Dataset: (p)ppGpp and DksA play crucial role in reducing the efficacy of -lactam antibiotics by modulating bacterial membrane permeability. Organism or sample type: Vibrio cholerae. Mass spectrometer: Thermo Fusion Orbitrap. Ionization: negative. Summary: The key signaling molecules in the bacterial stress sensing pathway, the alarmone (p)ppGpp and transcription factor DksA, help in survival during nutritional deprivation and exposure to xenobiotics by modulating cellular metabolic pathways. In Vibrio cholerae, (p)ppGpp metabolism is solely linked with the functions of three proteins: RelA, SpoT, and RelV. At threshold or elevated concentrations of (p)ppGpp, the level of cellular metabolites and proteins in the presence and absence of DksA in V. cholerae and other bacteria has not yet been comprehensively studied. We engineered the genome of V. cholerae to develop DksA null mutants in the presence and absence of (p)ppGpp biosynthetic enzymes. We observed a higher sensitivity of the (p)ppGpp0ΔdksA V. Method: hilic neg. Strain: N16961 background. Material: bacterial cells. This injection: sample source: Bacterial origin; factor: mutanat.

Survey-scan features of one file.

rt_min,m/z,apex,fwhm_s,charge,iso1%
19.88,392.7971,7.7e3,90,-,-
19.91,580.6805,6.4e3,73,-,-
19.91,606.7229,6.3e3,37,-,-
19.91,566.7696,5.8e3,59,-,-
19.91,127.0763,4.7e3,80,-,-
19.94,169.0869,6.9e3,174,-,-
19.94,434.7947,4.7e3,71,-,-
19.94,352.9193,4.6e3,11,-,-
19.97,296.8824,2.0e4,80,-,-
19.97,160.9493,2.0e4,90,-,-
19.97,448.8469,9.4e3,41,-,-
19.97,566.7041,6.2e3,87,-,-
19.97,392.9378,5.8e3,23,-,-
19.97,108.0213,5.4e3,55,-,-
20.00,272.8562,1.9e4,135,-,-
20.00,318.8644,9.6e3,87,-,-
20.00,189.0894,6.5e3,35,-,-
20.00,466.7296,5.7e3,78,-,-
20.00,336.8177,5.0e3,28,-,-
20.00,378.8857,4.6e3,59,-,-
20.03,158.9700,4.9e4,41,-,-
20.03,252.8926,3.4e4,78,-,-
20.03,336.8365,7.7e3,60,-,-
20.03,524.7717,7.7e3,85,-,-
20.03,616.6758,5.6e3,14,-,-
20.03,544.7224,5.4e3,57,-,-
20.03,298.8806,5.0e3,60,-,-
20.05,468.7922,8.4e3,43,-,-
20.05,142.9960,8.3e3,82,-,-
20.05,254.8907,8.1e3,64,-,-
20.05,416.8413,6.8e3,71,-,-
20.05,522.7794,5.9e3,67,-,-
20.05,492.7716,4.8e3,57,-,-
20.08,236.9186,1.7e4,87,-,-
20.08,310.8513,1.5e4,82,-,-
20.08,116.9594,1.5e4,89,-,-
20.08,334.8958,1.1e4,55,-,-
20.08,312.8488,1.1e4,80,-,-
20.08,444.8231,6.4e3,94,-,-
20.08,426.8006,6.1e3,69,-,-
20.08,136.9414,5.4e3,190,-,-
20.11,220.8873,1.2e4,87,-,-
20.14,360.8227,1.1e4,652,-,-
20.14,542.7429,8.2e3,87,-,-
20.14,178.8404,7.4e3,87,-,-
20.14,159.9922,4.9e3,74,-,-
20.17,346.7887,2.3e4,112,-,-
20.17,362.8201,9.4e3,358,-,-
20.17,540.7456,7.0e3,96,-,-
20.17,394.8784,6.4e3,18,-,-
20.17,590.7305,4.9e3,12,-,-
20.20,428.7917,1.0e4,101,-,-
20.20,470.7899,6.1e3,66,-,-
20.20,394.7947,5.7e3,51,-,-
20.20,582.6784,5.6e3,16,-,-
20.23,442.7684,1.4e4,106,-,-
20.23,135.8946,1.0e4,82,-,-
20.23,446.7634,7.3e3,108,-,-
20.23,600.7018,5.6e3,46,-,-
20.23,530.7926,5.2e3,66,-,-
20.23,352.8678,4.9e3,69,-,-
20.23,312.8435,4.7e3,21,-,-
20.26,334.8384,2.0e4,82,-,-
20.26,372.8127,9.1e3,69,-,-
20.26,396.8388,6.0e3,66,-,-
20.26,410.8263,5.9e3,59,-,-
20.26,160.9681,4.7e3,69,-,-
20.29,360.3122,5.3e4,9,1,17
20.29,158.9700,4.9e4,57,-,-
20.29,114.9801,4.5e4,41,-,-
20.29,330.8147,1.3e4,94,-,-
20.29,346.2964,1.1e4,9,-,-
20.29,402.7560,9.6e3,85,-,-
20.29,80.9166,7.3e3,175,-,-
20.29,498.7349,6.5e3,87,-,-
20.29,336.8880,5.1e3,30,-,-
20.29,248.8688,4.7e3,23,-,-
20.29,642.6992,4.7e3,18,-,-
20.32,236.8613,4.0e4,80,-,-
20.32,328.8174,1.4e4,124,-,-
20.32,92.9327,6.9e3,110,-,-
20.32,354.8412,4.9e3,87,-,-
20.32,134.8660,4.7e3,90,-,-
20.35,262.8456,1.2e4,723,-,-
20.35,408.8284,1.1e4,76,-,-
20.35,286.8068,1.0e4,92,-,-
20.35,526.7689,7.1e3,101,-,-
20.35,322.8015,6.8e3,158,-,-
20.35,298.8617,5.7e3,51,-,-
20.35,446.7452,5.5e3,74,-,-
20.35,484.7584,5.4e3,87,-,-
20.35,514.8185,5.2e3,57,-,-
20.38,370.8150,1.6e4,89,-,-
20.38,520.6777,6.9e3,64,-,-
20.41,436.7527,8.8e3,110,-,-
20.44,408.7710,1.2e4,83,-,-
20.44,616.6753,5.4e3,32,-,-
20.47,114.9801,4.9e4,53,-,-
20.47,272.8381,2.0e4,92,-,-
20.47,310.7939,1.8e4,78,-,-
20.47,424.8023,1.3e4,66,-,-
20.47,410.7686,7.8e3,106,-,-
20.47,458.7997,7.4e3,96,-,-
20.47,502.7244,7.4e3,74,-,-
20.47,506.8054,6.6e3,73,-,-
20.47,214.8714,6.1e3,83,-,-
20.47,225.1861,6.0e3,213,-,-
20.47,85.0293,5.0e3,37,-,-
20.47,295.2030,4.7e3,18,-,-
20.50,116.9723,4.8e4,78,-,-
20.50,326.8252,2.3e4,94,-,-
20.50,161.9445,1.4e4,112,-,-
20.50,506.7480,8.4e3,94,-,-
20.50,212.9574,8.3e3,76,-,-
20.50,482.7610,7.1e3,98,-,-
20.50,558.6906,6.0e3,62,-,-
20.53,212.8741,1.4e4,87,-,-
20.53,274.8355,9.5e3,90,-,-
20.53,482.7035,8.3e3,73,-,-
20.53,444.7477,5.5e3,74,-,-
20.53,336.8177,5.1e3,25,-,-
20.56,384.7839,9.0e3,66,-,-
20.56,484.7010,8.8e3,50,-,-
20.56,516.7010,6.9e3,62,-,-
20.56,490.7741,6.7e3,80,-,-
20.56,125.8998,6.6e3,12,-,-
20.56,474.6905,6.1e3,105,-,-
20.56,406.7445,5.6e3,21,-,-
20.56,118.9181,4.9e3,87,-,-
20.59,94.9804,1.9e4,152,-,-
20.59,444.7658,1.5e4,92,-,-
20.59,294.8200,9.9e3,87,-,-
20.59,238.8594,9.2e3,83,-,-
20.59,372.7943,5.3e3,96,-,-
20.59,137.8917,4.8e3,28,-,-
20.62,542.6597,7.5e3,64,-,-
20.62,386.7814,7.0e3,94,-,-
20.65,328.8228,1.4e4,90,-,-
20.65,136.9225,1.3e4,140,-,-
20.65,384.7266,7.6e3,87,-,-
20.68,246.8142,4.0e4,117,-,-
20.68,520.6958,6.5e3,34,-,-
20.68,564.7067,5.9e3,76,-,-
20.68,556.6362,5.0e3,73,-,-
20.68,116.9782,4.9e3,41,-,-
20.68,102.0640,4.7e3,64,-,-
20.70,344.7913,2.7e4,112,-,-
20.70,422.7187,1.1e4,73,-,-
20.70,426.7940,8.6e3,85,-,-
20.70,306.7754,5.6e3,69,-,-
20.70,582.6780,5.5e3,34,-,-
20.70,438.7500,5.0e3,14,-,-
20.73,228.8481,3.2e4,101,-,-
20.73,159.9652,1.8e4,110,-,-
20.73,404.7470,9.7e3,87,-,-
20.73,250.8091,9.0e3,99,-,-
20.73,476.6873,8.2e3,43,-,-
20.73,558.6334,6.8e3,80,-,-
20.73,544.7224,5.9e3,41,-,-
20.73,498.6305,5.5e3,30,-,-
20.73,534.6461,5.3e3,71,-,-
20.73,450.6459,5.2e3,46,-,-
20.76,400.7578,1.1e4,103,-,-
20.76,542.7250,4.7e3,55,-,-
20.79,460.6564,7.0e3,108,-,-
20.82,306.7701,1.5e4,103,-,-
20.82,312.7915,8.9e3,85,-,-
20.82,348.7863,8.8e3,124,-,-
20.82,458.7165,5.8e3,89,-,-
20.85,302.7807,1.6e4,101,-,-
20.85,304.7782,1.3e4,106,-,-
20.85,346.7706,1.2e4,98,-,-
20.85,348.7680,1.2e4,74,-,-
20.85,288.8041,7.8e3,92,-,-
20.85,460.7139,7.6e3,53,-,-
20.85,592.6310,5.8e3,69,-,-
20.85,416.8478,5.0e3,27,-,-
20.88,134.9255,3.9e4,137,-,-
20.88,418.7240,1.5e4,96,-,-
20.88,232.8374,1.4e4,103,-,-
20.88,420.7786,6.6e3,129,-,-
20.88,74.9617,6.4e3,137,-,-
20.88,460.7972,5.6e3,14,-,-
20.91,248.8114,3.0e4,115,-,-
20.91,230.8453,1.2e4,90,-,-
20.91,376.7133,7.9e3,90,-,-
20.91,436.6693,7.2e3,74,-,-
20.94,518.6984,9.6e3,110,-,-
20.94,378.7110,8.5e3,83,-,-
20.94,576.6576,6.5e3,71,-,-
20.94,468.7270,6.4e3,101,-,-
20.94,196.9834,6.0e3,57,-,-
20.97,362.7368,5.4e3,78,-,-
20.97,378.7052,5.0e3,94,-,-
21.00,111.0198,3.7e4,21,-,-
21.00,496.6513,8.1e3,96,-,-
21.00,108.0214,5.6e3,28,-,-
21.03,134.8945,4.5e4,48,-,-
21.03,90.9357,1.9e4,119,-,-
21.03,142.9961,6.4e3,12,-,-
21.03,418.7813,6.4e3,99,-,-
21.03,386.7239,6.2e3,69,-,-
21.03,360.7394,5.3e3,73,-,-
21.06,398.6740,1.2e4,105,-,-
21.06,169.8771,8.2e3,20,-,-
21.09,108.0214,6.8e3,20,-,-
21.12,324.7415,1.5e4,115,-,-
21.12,336.7782,1.1e4,137,-,-
21.12,340.7729,6.1e3,149,-,-
21.12,310.9345,5.6e3,55,-,-
21.12,556.6077,5.6e3,28,-,-
21.12,520.6958,4.6e3,48,-,-
21.15,320.7469,2.7e4,117,-,-
21.18,230.8403,2.0e4,94,-,-
21.21,322.7441,3.2e4,114,-,-
21.21,420.7213,1.9e4,110,-,-
21.21,478.6796,9.0e3,90,-,-
21.21,414.8504,5.3e3,14,-,-
21.21,592.5478,4.9e3,51,-,-
21.24,396.6767,2.0e4,90,-,-
21.24,452.6439,5.8e3,96,-,-
21.24,121.0391,5.4e3,21,-,-
21.24,143.9155,4.6e3,16,-,-
21.27,434.7552,7.9e3,96,-,-
21.27,402.7497,7.6e3,53,-,-
21.27,466.5914,5.1e3,25,-,-
21.30,169.8770,1.1e4,11,-,-
21.30,494.6538,1.0e4,98,-,-
21.30,117.9546,8.5e3,106,-,-
21.30,492.6566,7.9e3,94,-,-
21.30,470.6668,6.7e3,74,-,-
21.33,472.6066,1.6e4,90,-,-
21.33,202.9604,6.1e3,67,-,-
21.33,452.6377,5.6e3,23,-,-
21.33,88.0038,4.8e3,90,-,-
21.36,308.7675,6.7e3,121,-,-
21.36,572.5815,5.4e3,83,-,-
21.38,169.8768,8.3e3,7,-,-
21.38,101.9807,5.1e3,50,-,-
21.38,118.9181,5.1e3,23,-,-
21.38,498.6487,4.6e3,44,-,-
21.41,208.9346,1.8e4,57,-,-
21.41,304.7729,1.3e4,110,-,-
21.41,550.6179,5.6e3,51,-,-
21.41,480.6773,5.5e3,85,-,-
21.41,668.4777,5.4e3,67,-,-
21.41,159.1026,5.3e3,34,-,-
21.41,134.9444,4.8e3,34,-,-
21.44,394.6795,1.3e4,83,-,-
21.44,414.7055,8.2e3,121,-,-
21.44,496.6333,6.3e3,82,-,-
21.44,544.5996,5.2e3,34,-,-
21.47,454.6349,1.1e4,99,-,-
21.47,646.4966,6.0e3,50,-,-
21.47,684.5080,5.0e3,21,-,-
21.47,387.2756,5.0e3,18,-,-
21.50,127.0011,4.4e4,59,-,-
21.50,554.6101,8.2e3,87,-,-
21.50,570.5838,7.6e3,126,-,-
21.50,154.9472,6.2e3,85,-,-
21.50,113.0242,5.4e3,20,-,-
21.50,243.0063,5.4e3,28,-,-
21.50,648.4938,4.9e3,18,-,-
21.53,224.8242,1.1e4,121,-,-
21.53,169.8768,6.5e3,7,-,-
21.53,100.9645,5.8e3,44,-,-
21.53,400.6714,5.3e3,60,-,-
21.53,542.5447,5.2e3,66,-,-
21.53,434.6719,5.0e3,25,-,-
21.56,568.5863,9.5e3,59,-,-
21.56,570.5675,4.8e3,14,-,-
21.62,380.7025,1.0e4,71,-,-
21.62,169.8770,8.0e3,28,-,-
21.65,134.8659,5.1e3,25,-,-
21.65,526.5466,4.8e3,12,-,-
21.65,468.2475,4.7e3,59,-,-
21.68,470.6093,1.7e4,110,-,-
21.68,398.7314,7.5e3,94,-,-
21.68,318.7257,6.9e3,60,-,-
21.68,142.0508,5.7e3,14,-,-
21.68,178.8428,5.4e3,18,-,-
21.68,450.6459,5.0e3,9,-,-
21.71,474.6040,9.1e3,78,-,-
21.71,375.2754,5.4e3,34,-,-
21.71,474.2218,4.7e3,87,-,-
21.74,108.0214,8.5e3,21,-,-
21.74,256.8431,7.5e3,92,-,-
21.74,594.4874,4.9e3,43,-,-
21.77,604.4983,1.0e4,80,-,-
21.77,382.7000,7.2e3,101,-,-
21.77,622.4693,7.1e3,71,-,-
21.77,666.4803,5.6e3,37,-,-
21.77,592.6309,5.5e3,23,-,-
21.77,206.1631,4.7e3,12,-,-
21.77,459.0424,4.6e3,41,-,-
21.80,456.6325,9.0e3,76,-,-
21.80,280.8876,8.7e3,76,-,-
21.80,296.9189,7.2e3,74,-,-
21.80,466.5918,6.5e3,34,-,-
21.80,588.5252,5.9e3,30,-,-
21.83,206.8790,5.1e3,60,-,-
21.86,552.6133,8.0e3,101,-,-
21.89,538.5253,1.0e4,80,-,-
21.89,80.9166,5.3e3,78,-,-
21.89,242.2208,4.9e3,28,-,-
21.92,354.8202,6.3e3,82,-,-
21.92,532.5626,6.2e3,85,-,-
21.92,348.7863,5.5e3,12,-,-
21.92,243.0063,4.7e3,41,-,-
21.95,97.0406,5.3e3,28,-,-
21.95,610.4610,4.9e3,20,-,-
21.98,118.9306,5.1e4,32,-,-
21.98,201.8020,9.6e3,66,-,-
21.98,306.8535,5.7e3,121,-,-
21.98,544.5996,4.9e3,21,-,-
22.01,128.9594,4.8e4,34,-,-
22.01,160.8419,3.1e4,39,-,-
22.01,524.5492,7.1e3,82,-,-
22.01,193.8155,6.0e3,57,-,-
22.01,102.0640,5.3e3,57,-,-
22.04,546.5394,1.4e4,71,-,-
22.04,101.9807,5.4e3,14,-,-
22.04,376.6842,4.7e3,66,-,-
22.09,199.8050,4.6e4,69,-,-
22.09,136.9967,5.2e3,39,-,-
22.12,187.0975,7.0e3,73,-,-
22.12,762.3176,5.9e3,23,-,-
22.12,219.1755,5.0e3,25,-,-
22.12,770.3342,4.8e3,57,-,-
22.12,145.0869,4.7e3,35,-,-
22.15,662.4591,8.0e3,89,-,-
22.15,658.4663,6.7e3,96,-,-
22.15,754.3609,6.6e3,83,-,-
22.15,394.7368,6.4e3,137,-,-
22.21,748.3416,5.5e3,39,-,-
22.21,330.7757,5.4e3,82,-,-
22.21,433.6487,5.2e3,14,-,-
22.24,370.8515,6.0e3,67,-,-
22.24,750.3673,5.1e3,23,-,-
22.30,160.8419,4.1e4,18,-,-
22.30,698.3991,5.6e3,53,-,-
22.30,664.4553,5.4e3,71,-,-
22.30,125.9287,5.0e3,37,-,-
22.33,534.5316,4.8e3,21,-,-
22.39,178.8426,4.7e3,14,-,-
22.42,101.9807,5.8e3,35,-,-
22.42,674.4383,4.7e3,21,-,-
22.42,238.9942,4.6e3,16,-,-
22.45,768.3370,5.1e3,53,-,-
22.45,200.1738,5.0e3,16,-,-
22.45,645.4442,4.8e3,21,-,-
22.51,155.8655,4.8e3,43,-,-
22.51,404.9524,4.7e3,55,-,-
22.51,117.9285,4.7e3,23,-,-
22.57,334.7887,4.8e3,12,-,-
22.60,435.6459,4.7e3,37,-,-
22.63,826.2967,6.1e3,39,-,-
22.63,93.0092,5.9e3,37,-,-
22.80,250.8221,4.8e3,7,-,-
